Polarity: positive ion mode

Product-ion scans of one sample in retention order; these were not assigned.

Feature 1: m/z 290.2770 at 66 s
mz;Intensity
74.063;4
88.079;100
89.083;2
118.091;11
242.255;72
243.258;12
272.260;2
290.278;2

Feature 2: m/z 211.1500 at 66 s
mz;Intensity
98.064;46
110.064;7
112.032;6
114.094;18
125.075;6
137.076;12
138.132;100
139.134;9
153.070;36
154.078;87
155.081;5
155.159;8
183.154;9
211.149;8

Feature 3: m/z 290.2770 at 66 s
mz;Intensity
74.064;3
88.079;100
89.082;3
118.090;11
242.255;73
243.258;12

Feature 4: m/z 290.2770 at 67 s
mz;Intensity
74.063;3
88.079;100
89.081;5
118.090;9
242.255;69
243.258;11
290.276;2

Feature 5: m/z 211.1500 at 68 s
mz;Intensity
98.063;49
109.085;5
110.063;8
114.095;17
125.075;8
137.075;12
138.132;100
139.135;8
153.071;34
154.078;93
155.082;6
155.159;7
183.155;8
211.150;9

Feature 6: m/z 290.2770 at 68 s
mz;Intensity
74.063;3
88.079;100
89.080;4
118.090;14
242.254;74
243.256;13

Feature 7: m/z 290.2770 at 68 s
mz;Intensity
74.064;3
88.079;100
89.080;3
118.091;12
242.254;80
243.259;12
272.265;2

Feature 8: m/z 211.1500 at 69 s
mz;Intensity
98.063;47
110.062;9
112.031;7
114.096;17
125.076;8
137.075;12
138.132;100
139.134;9
153.071;36
154.078;85
155.081;8
167.066;6
183.155;11
211.147;6

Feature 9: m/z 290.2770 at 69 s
mz;Intensity
88.079;100
89.081;3
91.048;3
103.057;3
118.088;18
144.102;2
155.931;3
158.066;3
204.077;8
242.257;77
243.261;9
260.066;7
272.274;2
275.101;3

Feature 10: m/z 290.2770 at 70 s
mz;Intensity
74.063;6
88.080;100
89.080;9
118.091;9
122.087;10
130.071;10
158.064;8
160.083;4
204.078;11
232.104;4
242.255;94
243.259;11
251.081;5
260.067;9

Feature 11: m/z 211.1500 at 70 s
mz;Intensity
86.098;13
98.063;57
108.087;8
110.064;12
114.094;27
138.132;100
139.139;13
140.051;24
153.070;34
154.078;91
167.070;8
169.086;9
183.156;10
211.149;17

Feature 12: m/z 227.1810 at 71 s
mz;Intensity
69.074;11
70.069;13
72.048;17
84.047;7
86.062;13
86.100;100
98.100;23
114.045;7
114.095;31
125.075;23
140.056;10
154.163;28
167.071;8
181.101;16

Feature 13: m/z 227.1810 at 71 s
mz;Intensity
69.076;5
70.069;11
72.048;12
84.049;6
86.065;6
86.101;100
98.101;19
114.096;21
125.075;29
140.054;6
154.165;16
167.067;9
181.103;14
182.156;5

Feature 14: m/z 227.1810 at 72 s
mz;Intensity
98.099;21
113.040;15
114.043;13
114.094;40
115.059;13
125.074;100
140.054;18
151.181;10
153.106;11
154.164;55
155.168;9
167.070;20
181.103;42
215.088;9

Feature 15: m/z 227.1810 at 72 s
mz;Intensity
69.075;7
70.069;8
72.049;28
86.066;14
86.100;100
87.104;7
98.101;25
114.095;24
125.075;43
129.051;11
130.067;7
140.054;9
154.166;21
181.101;35

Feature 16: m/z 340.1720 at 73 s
mz;Intensity
107.054;33
108.073;4
109.081;3
136.068;32
137.074;13
149.110;3
177.095;4
190.104;7
191.111;5
206.135;8
219.105;10
233.123;4
234.131;100
235.134;6

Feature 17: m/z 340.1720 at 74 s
mz;Intensity
77.040;3
107.054;25
109.080;3
136.068;34
137.074;10
149.113;3
150.110;3
190.101;4
204.120;3
206.136;6
219.107;9
233.123;5
234.130;100
235.133;10

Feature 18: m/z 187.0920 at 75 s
mz;Intensity
89.045;25
91.058;100
104.052;31
115.060;28
116.055;31
117.062;26
118.068;70
119.056;46
120.048;54
132.052;21
142.071;24
143.065;22
159.097;34
187.093;66

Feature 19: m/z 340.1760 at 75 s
mz;Intensity
107.054;28
109.079;4
136.068;36
137.075;9
149.109;3
162.070;6
162.108;4
190.104;9
191.110;4
206.133;8
218.104;5
219.107;15
234.132;100
235.133;12

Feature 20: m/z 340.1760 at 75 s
mz;Intensity
100.116;6
107.055;46
136.068;28
137.076;13
149.118;7
177.093;11
178.088;8
182.153;19
190.100;8
191.114;9
206.127;6
219.106;21
234.129;100
235.134;9

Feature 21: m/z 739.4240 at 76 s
mz;Intensity
70.068;34
84.049;37
86.099;30
91.056;13
102.057;39
115.091;66
129.068;16
136.080;100
137.083;19
203.111;18
226.124;62
247.117;17
249.167;19
268.270;17

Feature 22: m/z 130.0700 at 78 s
mz;Intensity
65.040;2
77.042;72
77.090;3
91.056;11
93.013;2
98.965;10
101.041;2
102.051;16
103.058;61
104.059;6
107.052;3
117.054;2
128.051;13
130.069;100

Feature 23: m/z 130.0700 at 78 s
mz;Intensity
65.044;3
70.995;2
76.034;3
77.042;77
78.045;4
84.043;2
102.052;18
103.059;54
104.060;6
105.055;2
117.070;3
124.967;4
128.053;18
130.070;100

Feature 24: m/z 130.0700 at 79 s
mz;Intensity
50.016;3
77.042;100
78.046;5
78.096;3
84.051;3
90.045;4
91.051;7
98.965;4
102.051;7
103.058;48
117.071;3
127.045;9
128.050;5
130.072;88

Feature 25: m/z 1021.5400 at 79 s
mz;Intensity
136.081;100
184.213;97
209.194;25
250.121;27
278.120;26
309.259;24
314.110;21
320.135;26
327.270;44
340.265;48
378.282;27
396.297;35
709.410;23
778.440;22

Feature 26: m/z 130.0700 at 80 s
mz;Intensity
77.042;75
78.043;4
84.045;6
90.044;3
91.064;2
99.946;6
102.049;8
103.057;48
105.066;2
115.063;2
117.062;4
118.067;4
128.056;10
130.069;100

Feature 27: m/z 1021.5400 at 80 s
mz;Intensity
136.079;37
184.210;100
240.237;24
250.123;44
278.119;43
296.099;26
304.120;38
323.239;25
327.270;23
340.262;27
372.134;26
493.326;27
969.483;25
986.551;42

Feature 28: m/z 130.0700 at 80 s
mz;Intensity
51.030;2
74.017;2
77.043;85
78.043;4
91.061;6
102.051;5
102.067;5
103.059;48
104.064;11
117.063;13
118.063;10
127.965;3
128.054;16
130.070;100

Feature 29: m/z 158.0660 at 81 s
mz;Intensity
77.042;20
78.047;2
91.058;4
102.049;8
103.058;24
104.057;3
117.061;4
128.053;7
129.061;8
130.070;100
131.072;8

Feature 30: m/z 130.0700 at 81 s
mz;Intensity
51.029;3
77.042;62
89.045;4
91.062;7
92.054;3
98.960;3
102.049;7
103.055;33
104.053;4
104.063;4
115.061;3
117.058;5
128.054;13
130.070;100

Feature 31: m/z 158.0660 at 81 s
mz;Intensity
77.042;19
78.047;2
101.043;3
102.050;8
103.058;24
104.060;2
117.062;2
128.054;7
129.060;6
130.070;100
131.073;7

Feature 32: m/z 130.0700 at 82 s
mz;Intensity
51.025;2
75.026;3
77.043;47
78.046;4
84.050;3
89.040;5
91.064;2
102.052;9
103.060;29
106.069;3
116.058;2
117.075;2
128.057;18
130.071;100

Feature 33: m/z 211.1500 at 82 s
mz;Intensity
70.069;100
80.057;15
86.100;54
97.048;13
98.064;42
107.073;17
114.097;42
115.061;19
130.067;13
138.131;36
140.053;31
141.056;16
154.074;37
167.064;13

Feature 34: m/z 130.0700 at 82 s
mz;Intensity
77.042;62
78.046;5
84.047;6
84.084;4
91.042;4
98.962;3
101.045;8
102.050;8
103.058;59
104.046;3
104.063;6
117.064;3
128.056;11
130.070;100

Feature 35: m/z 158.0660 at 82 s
mz;Intensity
77.043;18
102.051;7
103.058;23
128.053;10
129.063;7
130.070;100
131.072;8
158.066;2

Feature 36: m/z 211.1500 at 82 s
mz;Intensity
70.068;100
72.050;24
86.101;29
98.064;37
114.096;16
115.061;12
138.134;28
140.054;34
153.070;21
154.076;28
167.063;24
169.088;12
186.097;17
199.089;20

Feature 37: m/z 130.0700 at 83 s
mz;Intensity
77.042;71
77.084;4
78.046;5
84.085;2
89.041;2
91.058;3
102.052;6
103.056;32
104.059;10
105.063;7
115.058;2
128.053;13
128.075;2
130.070;100

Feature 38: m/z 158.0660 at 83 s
mz;Intensity
77.042;17
102.051;9
103.058;24
104.061;3
128.054;11
129.061;9
130.070;100
131.073;7

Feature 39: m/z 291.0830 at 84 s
mz;Intensity
88.077;100
90.037;31
91.058;50
107.051;44
118.072;55
130.061;32
144.047;42
145.080;36
186.073;34
193.094;39
232.145;81
242.244;32
242.258;79
243.249;33

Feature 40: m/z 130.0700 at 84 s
mz;Intensity
56.051;2
66.047;4
74.018;2
77.043;67
78.045;14
84.079;2
91.059;11
101.042;2
102.049;4
103.058;67
104.062;7
128.054;5
128.063;11
130.069;100

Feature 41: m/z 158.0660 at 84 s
mz;Intensity
77.043;18
102.049;5
103.058;23
104.060;2
128.054;10
129.062;5
130.070;100
131.073;8

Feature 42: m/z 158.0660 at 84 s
mz;Intensity
77.042;23
102.052;8
103.058;26
128.054;9
129.061;5
130.070;100
131.072;10

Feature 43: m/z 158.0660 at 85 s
mz;Intensity
77.042;15
102.050;6
103.058;21
128.055;9
129.062;7
130.070;100
131.074;11

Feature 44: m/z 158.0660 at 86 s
mz;Intensity
77.043;16
78.046;2
102.050;6
103.058;27
104.062;2
128.054;10
129.060;7
130.070;100
131.073;7

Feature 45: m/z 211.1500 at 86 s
mz;Intensity
70.069;92
86.102;30
87.103;19
93.047;29
94.066;22
98.064;100
99.071;14
114.097;26
138.133;47
140.053;83
153.071;16
155.160;15
166.132;22
167.073;64

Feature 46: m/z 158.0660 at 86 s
mz;Intensity
77.042;19
102.051;7
103.058;24
104.060;3
128.055;6
129.061;4
130.069;100
131.073;7

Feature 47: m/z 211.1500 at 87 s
mz;Intensity
70.068;100
77.046;18
86.099;31
98.064;66
110.066;14
121.094;14
128.060;41
138.134;60
140.055;52
153.069;40
154.074;30
154.085;24
167.067;73
185.081;15

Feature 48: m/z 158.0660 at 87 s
mz;Intensity
77.042;19
102.049;8
103.058;23
128.054;9
129.062;6
130.070;100
131.073;7

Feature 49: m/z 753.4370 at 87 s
mz;Intensity
70.067;57
84.047;48
102.059;54
115.091;100
136.081;64
198.114;26
198.133;22
203.104;21
226.127;85
227.129;15
233.141;16
249.162;24
344.172;15
389.195;23

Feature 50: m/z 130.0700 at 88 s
mz;Intensity
75.024;5
77.042;66
78.044;2
84.085;5
89.043;3
102.053;9
103.058;48
103.860;2
104.055;2
104.063;9
117.061;3
128.050;13
128.067;3
130.071;100

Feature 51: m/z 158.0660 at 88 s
mz;Intensity
77.042;19
102.051;7
103.058;25
104.060;2
128.054;9
129.061;7
130.069;100
131.072;8

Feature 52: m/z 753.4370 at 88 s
mz;Intensity
70.068;32
84.047;22
86.099;23
102.057;44
115.091;72
136.080;93
198.131;32
226.126;100
243.104;17
246.132;26
249.167;52
389.189;28
675.442;18
737.334;40

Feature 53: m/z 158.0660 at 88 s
mz;Intensity
77.042;22
101.042;2
102.048;9
103.058;21
128.054;8
129.061;6
130.070;100
131.072;8

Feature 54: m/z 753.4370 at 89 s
mz;Intensity
70.068;32
84.047;39
86.103;29
102.058;36
115.090;94
119.053;30
136.080;100
198.136;24
203.110;24
226.126;99
247.115;24
249.165;23
389.189;22
523.272;21

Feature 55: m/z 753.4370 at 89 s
mz;Intensity
70.068;17
84.048;27
86.101;22
101.075;14
102.059;40
115.092;94
136.081;100
226.124;75
231.105;18
247.124;14
249.164;41
268.270;17
389.188;16
412.243;14

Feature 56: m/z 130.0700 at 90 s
mz;Intensity
77.042;43
78.038;4
79.056;3
84.084;4
89.042;3
102.048;7
103.058;40
103.111;2
104.055;5
104.067;3
127.050;3
128.055;8
128.064;4
130.070;100

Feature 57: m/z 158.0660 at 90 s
mz;Intensity
77.042;20
102.050;10
103.058;25
128.053;10
129.061;5
130.070;100
131.073;9

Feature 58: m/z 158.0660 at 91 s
mz;Intensity
77.042;20
102.050;8
103.058;25
128.054;10
129.062;7
130.070;100
131.073;9

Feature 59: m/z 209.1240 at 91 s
mz;Intensity
70.068;21
77.041;14
86.100;5
87.937;5
91.059;5
95.054;6
98.065;9
107.054;100
135.078;5
135.093;9
138.133;12
140.055;6
154.081;8
167.071;6

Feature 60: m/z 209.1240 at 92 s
mz;Intensity
70.068;16
77.042;16
98.063;26
107.054;100
108.056;11
115.057;6
120.048;7
135.086;11
138.130;11
138.142;6
140.055;11
153.071;16
154.077;11
167.066;12

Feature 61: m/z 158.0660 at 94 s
mz;Intensity
77.042;23
102.050;10
103.058;28
128.054;10
129.061;7
130.070;100
131.073;9

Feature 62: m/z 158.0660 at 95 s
mz;Intensity
77.042;21
102.049;6
103.058;25
104.061;3
128.054;9
129.062;7
130.070;100
131.073;9

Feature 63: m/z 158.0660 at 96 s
mz;Intensity
77.042;15
102.050;10
103.059;21
128.054;10
129.061;7
130.070;100
131.073;8

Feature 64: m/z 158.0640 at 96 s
mz;Intensity
77.043;20
91.059;2
102.051;9
103.058;25
104.063;3
128.055;8
129.062;5
130.070;100
131.074;5
158.064;3

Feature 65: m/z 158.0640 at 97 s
mz;Intensity
77.041;16
78.046;3
91.057;4
102.049;6
103.058;23
128.054;9
129.062;5
130.070;100
131.073;7

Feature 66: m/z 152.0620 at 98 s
mz;Intensity
65.008;6
79.091;13
80.030;12
81.009;6
82.043;6
92.027;12
101.043;7
107.040;9
108.025;7
110.038;66
119.074;6
135.034;100
136.030;8
136.038;7

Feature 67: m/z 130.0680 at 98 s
mz;Intensity
65.041;4
77.043;64
78.044;3
81.943;5
84.089;4
85.088;3
90.052;4
91.061;11
92.056;12
103.058;44
115.058;17
128.048;12
128.068;4
130.069;100

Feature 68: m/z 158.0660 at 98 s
mz;Intensity
77.042;19
78.047;2
91.059;2
102.051;11
103.059;23
104.060;2
128.055;14
129.061;10
130.070;100
131.073;5

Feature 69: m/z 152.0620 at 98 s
mz;Intensity
80.031;18
80.982;8
81.012;5
82.043;10
93.013;17
99.032;10
101.046;12
107.040;6
107.072;6
110.042;31
126.056;7
135.034;100
136.027;6
136.040;8

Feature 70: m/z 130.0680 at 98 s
mz;Intensity
72.005;6
77.043;98
78.048;7
84.048;8
85.011;6
101.037;11
102.052;22
102.089;6
103.049;10
103.062;28
104.049;6
105.056;6
128.058;24
130.071;100

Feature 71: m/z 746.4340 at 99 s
mz;Intensity
70.068;47
84.048;56
86.101;21
102.060;48
115.092;79
136.080;100
137.083;23
226.128;75
231.107;17
249.168;35
260.143;23
344.169;19
620.322;23
689.446;18

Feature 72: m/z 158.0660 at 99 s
mz;Intensity
77.042;19
78.043;4
89.044;2
91.058;2
102.051;6
103.058;21
128.054;11
129.062;7
130.070;100
131.073;7

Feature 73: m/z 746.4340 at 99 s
mz;Intensity
70.069;42
84.048;24
102.059;27
115.090;100
136.078;77
169.108;19
226.127;79
231.104;17
244.140;24
247.113;21
249.171;18
344.172;25
389.202;24
689.460;30

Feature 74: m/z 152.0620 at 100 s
mz;Intensity
65.014;9
65.021;12
77.045;7
80.024;7
93.013;7
100.950;8
107.041;18
107.062;9
109.057;11
110.040;44
115.969;7
122.087;7
127.066;13
135.033;100

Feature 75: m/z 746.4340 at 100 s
mz;Intensity
84.046;48
84.054;13
86.100;23
102.059;37
115.092;43
119.057;12
136.079;100
226.126;42
227.124;14
247.113;34
250.173;13
282.291;24
378.327;13
400.203;13

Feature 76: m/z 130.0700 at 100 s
mz;Intensity
77.041;100
84.042;40
86.941;5
90.044;5
91.055;5
98.964;10
102.054;5
103.058;41
113.965;5
116.974;5
119.081;8
127.060;8
128.053;17
130.071;62

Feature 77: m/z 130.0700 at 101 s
mz;Intensity
51.025;6
65.047;5
76.938;9
77.044;76
78.045;14
83.942;7
101.042;5
103.061;18
104.064;6
128.050;7
128.058;7
130.071;100

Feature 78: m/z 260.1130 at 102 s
mz;Intensity
107.053;15
115.060;16
128.055;9
130.068;74
143.076;100
144.081;19
154.069;54
216.076;9
217.092;21
230.103;69
231.109;35
232.120;27
243.109;7
245.070;9

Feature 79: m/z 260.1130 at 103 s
mz;Intensity
115.060;11
128.057;13
130.069;100
131.074;14
142.071;24
143.077;90
154.070;51
204.087;12
216.090;12
217.090;12
218.097;14
230.105;50
231.107;14
232.117;20

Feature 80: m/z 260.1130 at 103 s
mz;Intensity
115.059;28
128.054;9
130.070;100
131.072;15
142.068;13
143.078;94
144.078;13
154.072;54
202.084;11
205.091;8
217.094;13
230.103;77
231.105;18
232.119;43

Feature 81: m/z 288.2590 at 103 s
mz;Intensity
74.062;23
75.064;13
84.048;16
88.078;100
91.064;7
103.062;14
117.069;10
137.077;13
143.067;24
144.049;21
145.058;11
160.062;12
205.085;17
243.097;29

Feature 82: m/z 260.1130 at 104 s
mz;Intensity
115.059;9
117.059;14
128.057;14
130.069;100
142.068;10
143.077;89
154.069;60
155.076;13
215.091;10
217.097;21
230.102;60
231.108;25
232.119;54
243.104;9

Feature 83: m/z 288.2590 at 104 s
mz;Intensity
88.080;100
89.085;10
103.059;7
105.040;18
120.067;9
130.070;10
144.051;9
145.080;8
155.068;11
156.088;7
217.104;6
231.091;10
242.258;19
256.098;7

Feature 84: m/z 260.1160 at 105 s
mz;Intensity
115.056;9
116.064;8
127.059;9
128.056;10
130.069;81
131.073;10
142.070;15
143.077;100
154.071;45
155.077;9
217.094;21
230.103;59
231.109;23
232.118;23

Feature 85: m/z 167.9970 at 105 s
mz;Intensity
71.933;6
72.939;6
77.036;6
77.044;15
91.049;6
97.016;7
108.011;9
109.012;15
110.019;6
124.023;18
135.020;100
136.026;21
140.059;12
166.071;9

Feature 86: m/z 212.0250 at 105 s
mz;Intensity
92.053;8
108.007;10
109.015;19
110.023;9
122.008;5
124.027;19
135.018;67
136.025;31
140.054;14
165.983;17
167.065;7
167.999;100
169.001;5
169.995;5

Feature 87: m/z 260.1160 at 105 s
mz;Intensity
115.059;22
127.055;9
130.070;89
131.074;7
142.071;16
143.078;100
144.081;23
154.069;55
215.091;11
217.093;14
230.103;76
231.108;21
232.117;37
243.113;9

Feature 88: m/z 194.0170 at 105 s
mz;Intensity
107.051;42
108.007;52
109.013;32
115.052;47
117.054;39
122.008;38
136.021;20
136.052;22
163.089;19
165.985;100
166.992;18
167.062;15
167.997;24
169.078;14

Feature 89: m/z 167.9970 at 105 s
mz;Intensity
77.041;25
89.936;18
92.053;19
108.005;24
109.014;79
115.059;25
124.030;22
134.010;22
135.020;100
136.026;21
140.051;20
141.071;17
153.062;15
167.998;21

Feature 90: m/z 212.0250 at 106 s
mz;Intensity
92.053;6
108.006;8
109.015;19
110.021;7
124.026;19
135.018;66
136.026;40
140.055;8
165.984;23
167.066;7
167.999;100
169.001;7
169.996;6
194.016;4

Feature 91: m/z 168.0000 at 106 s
mz;Intensity
77.044;10
80.055;20
92.057;10
108.004;18
109.018;11
115.059;26
124.023;33
134.013;12
135.018;100
136.026;41
139.059;8
140.057;12
141.065;10
167.997;8
